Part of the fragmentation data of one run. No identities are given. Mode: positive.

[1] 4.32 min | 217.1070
**top** 217.1041
**high** 104.9065 118.9902 155.0686 173.0790 199.0946
**mid** 201.1165

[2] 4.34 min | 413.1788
**top** 413.1768
**high** 249.1488
**mid** 99.0451 107.0882 110.0607 119.0921 123.0820 127.1086 139.1102 141.0135 149.0619 193.1369 209.1222 209.1539 211.0961 243.1046 255.1623 259.1728 288.1080 300.0943 315.1664 316.8804 355.3668 365.2342 369.1311 369.2381 377.2250 377.2662 379.2538 379.2988 393.2702 397.2174 398.1739 398.6501 404.2023 411.2367

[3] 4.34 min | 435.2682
**top** 417.2612 435.2687
**high** 106.0457 126.1043 137.0545 143.0677 161.0936 165.0921 195.0951 217.1202 219.0643 241.1435 251.1295 264.8813 273.1072 291.1989 293.2224 337.2083 351.1820 365.2418 380.2751 399.2503 401.2330 401.3019 403.2277 418.2605 433.1890 433.2341
**mid** 147.1168 177.1251 203.1372 234.1320 246.1330 278.1768 335.1889 347.2034

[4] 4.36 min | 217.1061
**top** 217.1067
**high** 98.1016 111.0452 127.1116 129.0547 145.1247 173.0796 195.0368 197.0883 204.0506
**mid** 97.0961 109.1034 112.1204 135.1134 137.1313 165.1611 183.1038 199.1029 199.1337 201.1136

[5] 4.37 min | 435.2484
**top** 183.0285 202.1072 250.1508 257.1190 263.1209 297.1228 335.6658 389.2122 415.2235 433.2368
**high** 83.0488 109.1014 163.0677 171.0973 175.0358 213.0909 243.1728 245.1391 249.1456 263.0790 271.0872 277.1405 287.1168 291.1156 293.0828 293.1407 334.1378 342.1471 346.0893 363.2120 368.2074 398.2255 403.2636 417.1621 418.1290 419.2762

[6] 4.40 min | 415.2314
**top** 415.2372
**high** 189.1119 227.1269
**mid** 125.0921 161.0937 162.0691 171.0983 173.1029 179.1389 185.0647 190.1181 191.0705 191.1163 201.0883 211.1337 213.1113 228.1253 231.1243 239.1380 280.1898 332.6969 361.2334 370.2397 377.2094 379.2495 380.3372 381.2229 394.2447 396.2287 397.0958 397.2179 399.2052 399.2322 401.2622 404.6542 413.3260

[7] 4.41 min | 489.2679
**top** 189.1162 227.1261 245.1385 261.0458
**high** 87.0990 95.0463 99.0768 125.0910 135.0788 145.0960 150.0587 163.1109 167.0674 168.1046 169.0828 179.1097 183.0996 193.0845 198.1252 268.1072 269.0553 271.1266 279.0563 280.0700 283.0154 283.1458 297.1057 329.1709 347.2591 434.2739 471.2593 472.2593 473.2411 474.3096 487.1610 487.2202

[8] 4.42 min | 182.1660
**top** 127.0750 155.1073 159.9669 165.1395 177.9860 182.1646
**high** 111.1186 123.0424 137.1360 138.1347 145.9329 154.0988 154.1210 165.0539 165.0845

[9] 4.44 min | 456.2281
**top** 239.1264
**mid** 89.0618 99.0451 111.1186 171.1167 181.1026 202.1157 211.0969 217.1408 221.1579 239.0897 240.0920 240.1307 245.1392 252.1609 267.1230 267.1625 268.1202 273.1501 283.1559 291.1293 299.0793 305.1295 307.1016 310.2730 341.2286 348.9021 378.2465 395.1570 408.4099 410.2279 411.1993 421.2406 423.2609 446.2114 456.2262

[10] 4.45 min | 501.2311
**top** 501.2282
**mid** 97.9718 99.0432 130.8701 140.0724 143.0701 151.1102 157.1068 161.0609 165.1280 167.1034 183.1012 199.0946 200.1000 233.0778 239.0889 239.1350 255.1529 265.1533 283.1124 289.0707 341.2103 343.1188 360.1423 365.2146 445.2881 448.6588 465.2484 468.1559 469.2577 480.3337 484.3198 485.2302 485.2653 499.1917 499.2488

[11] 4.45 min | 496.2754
**top** 217.1086
**high** 99.0463 111.0478 114.1036 117.0508 119.0856 123.0777 125.0984 137.0592 157.0806 159.0840 167.0700 173.0767 185.1297 201.1140 223.0154 236.1624 251.0352 261.1406 263.1275 263.1486 265.1518 279.1620 309.1360 313.2144 321.1734 348.1636 374.1902 395.1374 439.1928 441.1949 458.2896 461.3119 479.2412 480.2466 494.2665

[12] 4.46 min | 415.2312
**top** 415.2297
**high** 125.0976 155.1098 169.0829 189.1114 209.0850 210.1557 227.1275 233.1567 381.2411
**mid** 97.0991 109.0661 111.1123 119.0834 137.0965 153.1256 167.0700 167.1034 181.0518 187.1095 207.1320 211.1309 213.1490 217.0823 217.1438 231.1727 250.9501 251.1643 257.1414 275.1250 303.0842 324.3019 325.1079 379.3141 383.2506 413.2533

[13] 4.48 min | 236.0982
**top** 107.0965 125.0973 171.0988 207.0948 217.0383 227.0682 236.0947
**high** 91.0729 218.1145 219.1109

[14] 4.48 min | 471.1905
**top** 471.1914
**high** 123.0821 140.1085 153.0936 227.0610 241.1590 265.1404 288.0238 296.2087 299.0966 319.1104 439.2720 465.7760 468.2204 469.2714
**mid** 131.0475 205.1186 209.0505 209.1511 228.1149 229.0677 239.0920 245.1379 249.1552 259.0993 261.1108 263.0768 352.1402 415.2076 417.2679 419.2438 420.3150 421.2856 452.2663 453.3238 469.1801

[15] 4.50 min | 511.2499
**top** 511.2491
**high** 211.1307
**mid** 85.0499 109.0640 121.1007 125.0939 127.0750 143.0867 153.0917 178.0947 190.1290 217.1554 227.1550 237.1500 239.0857 253.0865 257.0775 267.1183 272.1651 272.1914 281.1321 308.1928 309.2057 345.1912 347.2182 423.3034 429.2027 435.0155 441.6833 448.4564 460.2617 470.0199 476.3203 477.3275 479.2709 508.2144

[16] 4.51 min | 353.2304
**top** 353.2279
**high** 91.0558 123.0445 177.1118 291.2614 317.1953 337.2009
**mid** 137.1313 151.0734 172.8857 174.1926 181.1212 192.1463 197.0409 211.1250 216.1079 247.0383 259.1983 275.2699 277.1829 281.0855 289.0502 292.7153 293.1338 293.1713 303.1497 308.1579 316.1553 335.2252 336.1759 336.2561 337.1717 350.9026 351.2151

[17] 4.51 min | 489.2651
**top** 245.1351
**high** 101.0954 111.0452 125.0972 135.1111 177.1250 181.1212 182.1313 185.1404 189.1134 191.0621 191.1116 203.1400 207.1061 209.1179 213.1096 215.1212 227.1277 246.1402 251.1988 263.1306 291.2275 326.1480 327.2151 383.0752 385.0972 387.2028 405.3701 410.2317 452.2279 453.2752 455.1878 469.6924 471.2622 481.2313 487.2946

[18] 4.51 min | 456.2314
**top** 183.0984 209.1193 239.0873
**high** 109.0993 120.0616 125.0972 127.0727 135.1157 165.0895 165.2020 175.0726 191.0704 191.1061 197.1106 199.1449 204.9346 207.0803 227.1447 249.0734 249.1424 261.0869 261.1125 277.1167 283.1503 311.1805 318.1414 327.1756 360.1308 363.3976 366.0362 401.2063 409.2740 411.2510 420.9671 423.2788 437.1784

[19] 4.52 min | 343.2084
**top** 343.2105
**high** 95.0811 99.0807 163.0741 207.1147 209.0820 233.0791 261.1254 287.0663 304.1370 323.1500 326.9995
**mid** 121.0963 145.0984 147.1168 149.0958 153.0920 182.0589 204.1272 211.1279 215.1329 239.1902 269.1628 281.1089 281.1689 286.1341 291.0986 291.1868 293.1475 293.2019 307.1920 310.2238 325.2081 327.1792 327.2152 327.2620

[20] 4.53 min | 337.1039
**top** 229.1436
**high** 337.1038
**mid** 109.1034 121.0985 127.1086 149.1274 155.1072 187.1067 193.0817 201.1474 229.1699 230.1490 241.1373 246.1673 253.2858 255.2067 269.1106 277.1697 292.2122 297.0953 300.1597 300.2699 305.1710 312.0508 318.3117 319.1848 319.2984 321.1661 324.1156 335.1810 335.2165

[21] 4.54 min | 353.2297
**top** 353.2278
**high** 351.2167
**mid** 96.0919 99.0412 107.0533 111.0767 119.0834 125.0106 137.0569 143.1105 155.1073 163.0779 167.0726 167.1034 215.1272 225.1222 226.9514 231.1545 241.9407 253.1879 270.1161 271.1201 275.1975 293.0319 299.2047 307.1538 308.1895 310.0279 319.1778 321.1698 335.1853 338.2130 351.1672
**low** 123.0402 275.1151 287.1607

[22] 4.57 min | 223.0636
**top** 223.0630
**mid** 90.1098 99.0431 106.8970 141.9586 159.9760 169.0931 196.9683 198.0271 199.0636 207.0320 207.1372 208.0369 209.0086 210.0143 212.0908 214.9871 218.8254
**low** 195.0062 202.2202 209.1854

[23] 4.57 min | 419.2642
**top** 245.1422 383.2429 401.2498 402.2563 403.2372 417.2134
**high** 125.0927 137.0568 139.1101 161.0936 170.0017 171.1337 189.1134 207.0403 214.1077 225.1549 227.0621 229.1492 231.1214 241.1434 247.1414 259.1535 261.1158 263.0886 265.0722 271.1265 279.1557 303.1912 311.1454 319.1918 322.7105 337.2227 381.3457 383.1569 385.2183 400.6808

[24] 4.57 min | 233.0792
**top** 217.1051
**high** 173.0835 233.0826
**mid** 133.0967 140.1131 151.0709 155.0676 169.1034 182.8537 184.9889 201.1248 215.0600 215.0920 217.1905 218.1114

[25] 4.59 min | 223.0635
**top** 223.0638
**high** 190.9992 208.0321
**mid** 91.0558 113.1288 127.1085 166.0967 167.0672 177.9885 193.0981 197.0770 205.1281 207.0344 209.0071 216.1428

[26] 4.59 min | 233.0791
**top** 217.1039
**high** 133.1035 145.0647 155.0675 156.0742 173.0866 184.9537 198.1250 202.0985 216.7599 218.0990 233.0772
**mid** 109.1013 173.8882 215.1502

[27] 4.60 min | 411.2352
**top** 83.0469 119.0833 121.1028 125.0927 133.1012 140.0637 156.1115 167.1006 167.1418 189.0887 189.1270 197.0882 200.1617 203.1456 207.1346 209.1229 235.1336 239.1685 254.1089 259.1758 260.0822 275.1873 278.0870 278.1931 293.2188 299.2096 304.1472 365.1845 377.2325 391.2108 391.2619 394.2758 395.2396 409.2134
**high** 182.1929 229.1547

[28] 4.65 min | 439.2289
**top** 437.2157 437.2879 439.2324
**high** 99.0727 101.0574 129.0908 139.0796 153.0541 172.0815 176.0814 179.1095 183.1064 191.1280 199.0944 207.1375 231.1331 255.1526 270.0636 277.1563 278.1335 285.0857 292.2189 295.0736 295.2068 299.1788 303.1288 307.1919 309.1721 310.1292 332.1131 347.0921 389.2277 403.2754 407.2447 409.2256 437.2486

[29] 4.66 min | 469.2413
**top** 469.2391
**high** 133.0623 133.0990 141.1008 159.1189 171.1180 181.0838 199.0944 223.0925 227.0770 239.0856 255.1253 267.1119 277.2226 288.9352 380.2478 408.3293 423.2379 434.2570 454.0941 466.2519 467.2606
**mid** 83.0470 193.0982 193.1590 217.1583 227.1250 243.1325 247.1726 252.1702 303.1635 309.1393 331.1972 391.2031 434.3813 455.2853

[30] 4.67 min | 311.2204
**top** 161.0936 185.0836 195.0979 295.2254
**high** 99.0965 101.0574 105.0669 124.1185 127.1444 128.1169 135.0395 139.0351 149.0958 163.0727 169.1215 177.1276 181.1560 185.1268 201.1586 205.1253 209.1250 211.1625 248.2113 255.1019 257.1890 259.1983 275.2699 276.2074 277.1796 277.2177 279.1191 285.1193 292.1951 293.1678 299.1582 311.2173

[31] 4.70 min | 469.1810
**top** 99.0391 133.0614 139.1147 161.0898 423.7285 449.2436 467.2542
**high** 109.1012 127.0368 129.0546 139.0702 140.0801 143.1008 147.0757 169.0930 182.0882 183.0956 203.1370 205.1195 209.1105 223.0923 233.0319 251.1167 275.1707 294.1760 297.2150 310.1255 315.2014 324.2513 405.1977 426.0889 434.3106 445.3587 452.2275 461.1617 467.2850

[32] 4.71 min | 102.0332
**top** 88.0234
**high** 79.0154 84.9600 88.0048

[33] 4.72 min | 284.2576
**top** 153.1426 159.0035 178.0760 256.1060 266.2393
**high** 99.0410 147.1191 157.1215 181.0542 207.1460 224.2369 229.0583 265.1432 265.1885 266.1184 266.2644 267.2364 284.2551
**mid** 186.9244 205.0796

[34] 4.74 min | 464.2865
**top** 98.1056 149.0230 149.0608 150.0318 151.1100 153.1058 207.1347 217.1407 217.1612 231.1211 240.0703 241.1434 251.1610 255.1591 281.1055 283.1657 284.2137 321.1732 330.1922 343.8038 349.1842 349.2436 412.2352 427.2636 433.2758 446.1859 447.2735 450.2726 462.1814
**high** 341.0999 374.1322 419.2313 428.2586 431.2101 432.2585 461.1663

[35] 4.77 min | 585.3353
**top** 585.3310
**high** 119.0899 123.1152 159.0614 162.0741 177.0934 183.1012 193.1674 214.1166 214.1747 216.1228 239.0520 239.1350 245.1485 259.1216 279.1259 298.1655 309.1290 313.2073 323.1358 328.1293 353.1369 367.2126 371.2579 385.2457 391.2112 402.2344 403.0163 480.0940 485.1513 522.7932 547.2432 549.2700 551.3218 552.3399 583.3167

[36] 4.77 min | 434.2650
**top** 125.0973 399.2389 417.2678 434.2657
**high** 95.0831 97.0961 109.0308 125.0306 145.0625 165.0539 171.1014 173.1290 176.1396 192.1134 193.1094 213.1083 227.1264 229.0563 229.1442 259.1536 265.1533 271.2052 278.1172 301.1284 305.1711 313.1264 319.1281 357.2056 361.1994 373.2063 379.2563 381.2682 391.2072 415.1265 415.2812 431.2467

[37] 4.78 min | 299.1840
**top** 299.1852
**mid** 149.1347 151.1101 156.0644 158.9084 165.1330 168.1406 169.1190 174.1349 183.1415 207.1348 240.1012 241.1435 245.0831 248.1739 264.1377 265.1786 266.1804 278.1404 281.1722 295.0430 297.2085
**low** 293.1679

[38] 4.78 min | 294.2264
**top** 171.1389
**high** 80.9480 132.0621 133.0876 139.0774 160.0614 167.0674 168.2076 172.1416 247.2102 265.1014 278.1337
**mid** 90.9857 126.8667 135.0880 177.0510 189.1654 193.1563 216.2570 276.2339 276.2637 277.1947 278.2232
**low** 277.2955

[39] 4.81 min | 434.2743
**top** 227.1277 399.2332 399.2467 400.2391
**high** 86.0981 101.0594 109.1034 137.1359 141.0961 143.1057 157.0867 161.9500 172.1155 183.0983 184.1220 193.1230 207.1432 228.1346 229.1487 230.1338 231.1210 232.0952 244.1657 245.1473 257.1731 267.1574 301.1799 335.1815 339.7646 353.2562 379.1205 392.0725 396.2878 415.2639 417.2699 418.2264

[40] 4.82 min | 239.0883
**top** 239.0874
**high** 163.0714
**mid** 91.1127 95.0849 121.0984 125.0593 143.1080 145.1246 155.1096 202.1211 213.0442 215.9967 220.1388 223.1190 226.1103
**low** 236.7948

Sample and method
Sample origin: Homo sapiens
Mass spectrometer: maXis
Material: skin swab
Extract: ethanol-water (1:1)
Clinical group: psoriasis
Method: C18 reverse phase, ESI positive, maXis
Title: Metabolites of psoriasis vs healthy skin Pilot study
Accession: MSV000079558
